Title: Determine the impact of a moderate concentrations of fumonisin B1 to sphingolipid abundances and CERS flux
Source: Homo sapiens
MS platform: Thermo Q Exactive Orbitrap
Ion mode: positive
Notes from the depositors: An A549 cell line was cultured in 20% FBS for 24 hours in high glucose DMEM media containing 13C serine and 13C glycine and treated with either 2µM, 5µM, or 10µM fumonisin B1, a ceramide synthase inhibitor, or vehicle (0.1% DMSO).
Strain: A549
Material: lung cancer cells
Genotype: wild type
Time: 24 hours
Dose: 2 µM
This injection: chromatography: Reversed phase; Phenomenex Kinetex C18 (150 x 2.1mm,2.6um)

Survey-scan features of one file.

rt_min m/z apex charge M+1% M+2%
6.26 236.113 1.9e5 - - -
6.26 442.353 1.9e5 - - -
6.27 289.154 4.2e5 - - -
6.27 298.347 3.8e5 1 19 -
6.27 325.159 3.8e5 1 28 -
6.27 421.233 3.8e5 1 21 -
6.27 337.274 2.4e5 - - -
6.27 576.411 1.7e5 1 30 -
6.27 305.211 1.6e5 1 22 -
6.27 251.143 1.6e5 1 19 -
6.27 355.224 1.6e5 - - -
6.27 546.309 4.4e5 1 24 -
6.28 564.320 6.6e5 1 24 -
6.28 313.143 2.2e5 1 18 -
6.28 586.302 2.0e5 1 25 -
6.30 489.299 1.9e6 1 24 4
6.30 511.281 2.7e5 1 25 -
6.30 361.222 2.6e5 1 22 -
6.31 454.374 2.9e5 1 20 -
6.31 390.170 2.8e5 1 26 -
6.31 407.197 1.6e5 1 27 -
6.32 532.385 1.8e5 1 25 -
6.34 301.141 4.8e5 1 15 -
6.34 374.290 3.3e5 1 18 -
6.34 332.331 2.8e5 1 19 -
6.34 410.348 2.6e5 - - -
6.34 273.185 2.1e5 1 17 -
6.34 397.238 2.0e5 1 26 -
6.38 339.290 1.1e6 1 20 -
6.38 313.159 6.4e5 - - -
6.38 488.359 2.5e5 1 25 -
6.38 602.429 2.1e5 - - -
6.39 356.316 3.5e5 1 23 -
6.39 304.290 1.7e5 - - -
6.40 476.304 1.3e6 1 20 3
6.40 458.293 5.0e5 1 21 -
6.40 498.285 3.3e5 1 24 -
6.41 335.279 2.6e5 1 16 -
6.41 314.162 1.5e5 - - -
6.41 353.151 7.9e5 1 24 -
6.41 580.417 1.9e5 1 23 -
6.42 331.169 2.0e6 1 26 3
6.42 295.148 6.1e5 1 21 -
6.43 393.309 3.8e5 1 20 -
6.44 444.332 2.6e5 1 24 -
6.45 411.094 3.5e5 1 20 14
6.45 268.264 3.1e5 1 19 -
6.45 299.201 3.0e5 - - -
6.45 341.269 2.3e5 1 22 -
6.45 630.479 1.9e5 1 42 -
6.45 366.322 1.8e5 - - -
6.46 297.083 1.5e6 1 7 13
6.46 223.064 7.8e5 1 5 10
6.46 406.139 4.7e5 1 21 16
6.46 298.082 2.9e5 - - -
6.46 299.062 2.1e5 - - -
6.48 371.102 6.0e5 - - -
6.48 558.403 2.5e5 2 51 -
6.48 409.238 1.6e5 - - -
6.48 261.185 5.2e5 1 18 -
6.48 291.253 2.8e5 1 18 -
6.48 687.444 2.6e5 1 40 -
6.49 704.470 2.5e5 1 43 -
6.49 536.390 2.3e5 - - -
6.49 670.417 2.2e5 1 48 -
6.51 586.453 2.2e5 - - -
6.52 345.185 8.6e5 1 26 -
6.52 341.305 7.1e5 1 21 -
6.52 400.306 3.3e5 1 19 -
6.52 401.269 2.6e5 1 25 -
6.52 722.505 2.0e5 1 34 -
6.52 358.332 1.6e5 - - -
6.53 323.295 5.2e5 1 26 -
6.53 468.309 5.0e5 1 24 -
6.53 514.377 3.3e5 2 42 -
6.53 315.196 2.3e5 1 22 -
6.55 371.163 5.1e5 1 18 -
6.55 542.427 4.3e5 1 28 -
6.55 363.287 3.7e5 1 20 -
6.55 355.321 2.7e5 1 22 -
6.56 332.331 1.6e6 1 23 2
6.56 264.253 1.6e5 - - -
6.57 247.227 5.9e5 1 13 -
6.57 678.479 2.1e5 1 45 -
6.58 492.364 2.9e5 2 48 -
6.59 269.248 2.0e5 - - -
6.60 356.280 2.7e5 1 21 -
6.61 498.401 5.5e5 1 24 -
6.63 470.351 3.1e5 2 48 -
6.63 634.453 2.5e5 1 36 -
6.64 448.338 2.8e5 2 46 -
6.64 356.247 2.0e5 1 16 -
6.65 312.254 2.2e5 1 19 -
6.68 454.374 7.0e5 1 19 -
6.68 313.321 3.6e5 1 17 -
6.68 590.427 2.4e5 1 28 -
6.69 329.316 7.2e5 1 19 -
6.69 426.325 2.6e5 2 44 -
6.70 329.211 4.3e5 1 20 -
6.72 732.548 2.5e5 1 37 -
6.73 500.278 5.1e5 1 26 14
6.74 410.348 7.7e5 - - -
6.74 313.159 2.6e5 1 22 -
6.74 404.311 1.6e5 - - -
6.74 351.326 1.6e5 1 23 -
6.75 487.356 3.7e5 - - -
6.75 546.401 2.2e5 1 25 -
6.76 403.233 6.6e5 1 20 -
6.76 494.325 5.9e5 1 25 -
6.77 688.521 3.6e5 1 34 -
6.77 488.326 2.3e5 1 21 -
6.77 444.299 2.2e5 1 21 -
6.77 355.285 1.8e5 - - -
6.78 287.222 4.8e5 1 17 -
6.78 304.248 4.5e5 1 18 -
6.78 459.266 2.9e5 1 23 -
6.78 411.347 2.7e5 1 32 -
6.79 746.563 6.6e5 1 38 8
6.79 332.201 1.7e5 - - -
6.80 297.164 8.6e5 1 23 -
6.81 414.358 4.8e5 1 23 -
6.81 397.331 3.8e5 1 27 -
6.82 310.238 2.9e5 1 17 -
6.82 502.374 1.9e5 1 29 -
6.82 366.321 6.0e5 1 18 -
6.82 644.495 4.6e5 1 34 6
6.82 445.309 2.2e5 - - -
6.82 349.295 1.8e5 1 21 -
6.82 452.278 1.8e5 1 26 -
6.82 267.175 1.6e5 1 17 -
6.83 363.196 1.7e6 1 19 4
6.83 703.540 3.2e5 1 22 -
6.83 517.330 2.0e5 - - -
6.83 400.342 1.6e5 1 25 -
6.85 269.190 1.7e5 1 21 -
6.86 702.537 9.3e5 - - -
6.86 301.216 2.5e5 1 18 -
6.87 385.178 4.4e5 1 22 -
6.88 600.469 5.7e5 1 34 6
6.89 658.511 1.2e6 1 31 -
6.89 299.201 8.3e5 1 20 -
6.89 309.279 3.0e5 1 24 -
6.89 316.227 2.7e5 1 21 -
6.89 348.275 2.6e5 1 17 -
6.89 416.337 1.7e5 - - -
6.91 322.295 4.6e5 1 16 -
6.91 316.285 3.5e5 1 17 -
6.91 326.378 2.9e5 1 22 -
6.91 544.340 2.2e5 - - -
6.92 509.338 5.3e5 1 24 -
6.92 305.269 3.7e5 1 17 -
6.92 486.350 1.5e5 - - -
6.93 482.325 2.0e5 1 23 -
6.94 283.263 7.0e5 1 20 -
6.94 311.180 6.6e5 1 26 -
6.94 365.266 3.3e5 1 21 -
6.94 343.284 2.4e5 1 20 -
6.94 265.253 1.9e5 1 19 -
6.95 556.442 8.2e5 1 24 6
6.96 614.484 1.7e6 1 29 6
6.96 332.321 1.8e5 1 22 -
6.96 592.351 1.2e6 1 26 5
6.96 574.340 7.8e5 1 23 4
6.96 614.333 3.8e5 1 28 -
6.96 609.378 2.4e5 1 25 -
6.99 502.293 9.4e5 1 29 17
6.99 539.312 3.7e5 1 24 -
7.00 311.294 1.9e6 1 19 2
7.00 289.323 1.4e6 1 17 -
7.00 329.316 5.1e5 1 18 -
7.00 261.242 4.5e5 1 17 -
7.00 328.321 3.8e5 1 23 24
7.00 306.327 3.2e5 - - -
7.00 467.291 2.2e5 1 22 -
7.00 278.269 1.6e5 - - -
7.01 512.416 8.0e5 1 23 5
7.02 300.290 4.3e5 1 18 15
7.04 570.458 1.7e6 1 28 5
7.04 568.340 3.4e5 1 31 -
7.04 520.340 2.8e5 1 28 -
7.05 544.340 7.7e5 1 26 6
7.07 348.275 6.3e5 1 18 -
7.08 315.174 1.1e6 1 24 3
7.08 311.180 6.1e5 1 26 -
7.09 468.390 9.3e5 1 24 -
7.09 526.317 6.6e5 1 24 -
7.09 548.299 1.6e5 1 23 -
7.09 486.324 7.6e5 1 24 -
7.09 332.321 2.2e5 1 21 -
7.09 521.361 2.2e5 1 22 -
7.10 284.331 3.3e5 1 18 -
7.10 313.274 2.2e5 1 22 -
7.11 526.294 7.1e5 1 29 14
7.11 269.248 4.5e5 1 19 -
7.11 402.358 3.4e5 1 21 -
7.11 400.342 2.8e5 1 23 -
7.11 285.242 2.6e5 1 18 -
7.14 524.275 4.5e5 1 26 12
7.15 496.340 1.3e6 1 26 4
7.15 393.181 2.7e5 1 22 -
7.15 379.321 1.7e5 - - -
7.16 483.409 5.0e5 - - -
7.16 424.364 1.2e6 1 20 -
7.16 463.131 1.6e5 1 23 18
7.18 258.279 7.8e5 1 16 -
7.18 331.331 3.7e5 1 14 -
7.19 482.406 1.9e6 - - -
7.19 304.312 4.2e5 1 15 -
7.19 302.305 1.7e5 - - -
7.20 228.232 2.5e5 1 13 -
7.21 390.170 4.7e5 1 25 -
7.21 372.160 1.9e5 1 26 -
7.24 399.358 3.3e5 1 23 -
7.26 311.180 1.8e6 1 23 3
7.26 380.337 1.6e6 - - -
7.26 381.336 7.1e5 1 21 -
7.26 363.311 4.8e5 1 20 -
7.26 398.363 3.9e5 1 25 19
7.26 385.293 2.6e5 1 14 -
7.26 443.334 2.2e5 1 22 -
7.27 570.356 3.0e5 1 33 -
7.30 360.362 6.4e5 1 23 -
7.30 416.337 2.2e5 1 18 -
7.31 353.130 1.1e6 1 25 8
7.31 646.368 3.8e5 1 50 16
7.32 332.201 2.0e6 1 24 3
7.32 651.324 3.8e5 1 48 14
7.32 297.164 1.6e5 1 23 -
7.33 518.322 1.4e6 1 24 3
7.33 360.232 2.6e5 1 31 -
7.33 601.335 2.2e5 1 32 -
7.34 394.353 2.0e6 1 18 2
7.34 320.171 1.8e6 - - -
7.34 346.274 4.3e5 1 25 -
7.34 377.326 4.0e5 1 27 -
7.34 400.342 1.9e5 1 25 -
7.35 336.311 1.9e6 1 19 -
7.35 319.284 1.2e6 1 20 -
7.35 399.308 2.5e5 1 24 -
7.35 526.314 1.9e5 1 35 99
7.36 529.324 4.1e5 1 23 -
7.36 341.266 3.7e5 1 25 -
7.36 400.379 2.8e5 - - -
7.37 522.356 1.2e6 1 26 4
7.37 383.352 6.6e5 1 27 -
7.37 365.342 3.0e5 1 28 -
7.37 546.356 2.4e5 1 35 -
7.37 327.326 1.7e5 1 22 -
7.37 405.334 3.7e5 1 25 -
7.38 397.368 1.9e5 1 26 -
7.40 242.284 2.0e5 1 17 -
7.41 454.293 5.4e5 1 25 25
7.41 321.206 1.9e5 1 18 -
7.44 355.282 3.4e5 - - -
7.44 350.327 1.5e6 1 21 2
7.44 333.300 6.3e5 1 21 -
7.45 480.309 4.4e5 1 25 17
7.46 292.285 1.3e6 1 18 -
7.46 297.240 6.3e5 1 14 -
7.46 504.309 1.8e5 1 30 13
7.50 492.324 1.6e6 1 31 4
7.50 475.298 8.1e5 1 27 4
7.50 497.280 2.1e5 1 29 -
7.51 329.190 2.0e5 1 33 -
7.54 544.338 6.0e5 1 24 5
7.54 253.214 4.4e5 1 14 -
7.54 311.256 1.6e5 - - -
7.55 515.388 6.8e5 1 27 4
7.56 306.300 4.2e5 1 17 -
7.57 379.238 9.7e5 1 26 2
7.57 289.274 4.9e5 1 17 -
7.57 250.086 2.9e5 1 15 -
7.57 453.394 2.3e5 1 28 -
7.57 303.232 1.7e5 1 22 -
7.57 716.553 2.1e5 1 43 -
7.58 255.232 5.5e5 1 17 -
7.58 299.258 2.7e5 1 18 -
7.61 269.190 1.9e5 - - -
7.62 480.309 1.4e6 1 26 14
7.62 502.291 2.0e5 1 25 13
7.62 504.309 2.0e5 1 27 -
7.63 420.332 1.1e6 1 25 2
7.63 425.288 1.6e5 1 28 -
7.64 473.340 4.9e5 1 23 -
7.64 672.526 2.5e5 1 36 -
7.69 269.248 6.3e5 1 18 -
7.69 325.159 1.9e5 1 23 -
7.70 502.317 6.0e5 1 33 5
7.70 456.405 3.6e5 1 27 -
7.70 485.290 2.0e5 1 31 -
7.71 620.382 4.4e5 1 27 -
7.71 602.372 2.6e5 1 30 -
7.71 378.207 6.5e5 1 27 -
7.71 628.500 3.6e5 1 32 -
7.71 642.364 2.8e5 1 34 -
7.71 507.272 2.7e5 1 25 -
7.71 461.360 1.7e5 1 30 -
7.71 667.479 1.6e5 2 67 -
7.72 545.362 1.1e6 1 28 4
7.72 346.217 6.5e5 1 23 -
7.72 480.345 2.6e5 1 22 -
7.72 383.162 1.6e5 1 23 -
7.73 567.343 3.3e5 1 25 -
7.73 502.327 2.1e5 1 27 -
7.73 351.172 1.7e5 1 30 -
7.74 301.212 1.7e6 1 16 2
7.74 510.356 4.4e5 1 24 -
7.74 553.343 3.5e5 - - -
7.74 532.338 3.4e5 1 27 -
7.74 536.363 3.1e5 - - -
7.74 514.382 2.9e5 - - -
7.74 279.229 2.4e5 1 20 -
7.75 504.343 4.4e5 1 26 -
7.75 482.361 4.2e5 1 22 -
7.75 557.452 3.5e5 1 34 -
7.78 477.392 5.0e5 1 23 -
7.78 330.337 2.1e5 1 20 -
7.79 584.474 4.6e5 1 26 -
7.79 623.453 1.9e5 2 65 -
7.81 517.304 2.1e5 1 19 -
7.82 495.322 7.5e5 1 20 -
7.82 514.356 2.9e5 1 25 -
7.82 472.334 1.7e5 - - -
7.83 532.366 1.1e6 1 26 4
7.83 438.298 9.2e5 1 22 9
7.83 554.348 3.1e5 1 27 -
7.84 549.393 1.5e5 1 24 -
7.85 346.217 6.5e5 1 26 -
7.85 601.440 2.3e5 2 59 -
7.86 272.209 2.2e5 - - -
7.87 540.448 5.7e5 1 28 -
7.87 351.326 2.6e5 1 25 -
7.89 271.206 1.1e6 - - -
7.89 255.232 3.8e5 1 17 -
7.89 272.258 3.6e5 1 14 -
7.89 283.263 3.2e5 - - -
7.89 579.427 2.5e5 2 66 -
7.90 321.174 2.7e5 - - -
7.91 554.177 3.9e5 1 35 20
7.91 300.290 1.9e5 1 21 -
7.92 335.222 2.5e5 1 19 -
7.92 305.248 1.9e5 1 25 -
7.94 557.414 2.2e5 2 67 -
7.95 285.243 2.2e5 1 18 -
7.96 496.422 4.9e5 1 25 4
7.97 353.342 1.3e6 1 23 2
7.97 370.368 6.4e5 1 25 -
7.97 428.374 1.7e5 1 24 -
7.98 297.279 5.4e5 1 20 -
7.99 313.274 3.8e5 1 19 -
8.01 535.402 3.6e5 2 51 -
8.02 524.373 1.3e6 1 30 4
8.02 637.308 9.4e5 1 34 7
8.02 425.289 4.1e5 1 21 -
8.02 654.334 3.7e5 1 30 -
8.02 546.355 3.5e5 1 23 -
8.02 730.570 3.5e5 1 27 -
8.02 430.390 3.4e5 - - -
8.02 614.450 2.1e5 2 65 -
8.03 464.315 4.0e5 1 26 10
8.03 1052.771 2.1e5 1 48 -
8.04 513.389 3.7e5 2 57 -
8.04 312.363 2.1e5 1 19 -
8.04 685.401 1.9e5 - - -
8.05 452.396 7.2e5 1 24 -
8.05 1008.744 4.5e5 1 58 18
8.05 435.369 2.4e5 1 27 -
8.06 592.436 2.8e5 2 66 -
8.07 686.543 6.5e5 1 35 6
8.07 421.369 2.5e5 1 24 -
8.08 684.398 5.2e5 - - -
8.08 784.580 1.7e5 1 44 -
8.10 964.718 6.3e5 1 48 16
8.10 491.375 3.3e5 2 54 -
8.11 570.423 3.4e5 2 62 -
8.11 427.390 3.3e5 1 25 -
8.11 449.372 1.8e5 - - -
8.11 1122.812 1.7e5 1 59 27
8.12 324.327 1.9e5 1 20 -
8.14 388.394 1.8e5 1 30 -
8.14 642.516 7.4e5 1 41 8
8.14 486.321 3.0e5 1 26 -
8.15 408.369 6.0e5 1 18 -
8.15 391.342 3.0e5 1 26 -
8.16 920.690 1.2e6 1 52 19
8.16 548.409 3.8e5 2 76 -
8.16 740.553 1.6e5 1 34 -
8.17 562.328 7.1e5 1 29 -
8.17 487.280 6.3e5 1 25 -
8.17 604.312 4.2e5 1 33 34
8.17 1078.784 4.1e5 1 56 21
8.17 405.373 3.9e5 - - -
8.17 506.361 3.3e5 1 29 -
8.17 413.324 2.6e5 1 18 -
8.17 445.366 2.3e5 - - -
8.17 631.331 1.9e5 1 25 -
8.18 469.362 3.0e5 2 61 -
8.19 423.384 5.6e5 1 26 -
8.19 440.410 3.5e5 1 30 -
8.21 876.664 1.4e6 1 50 15
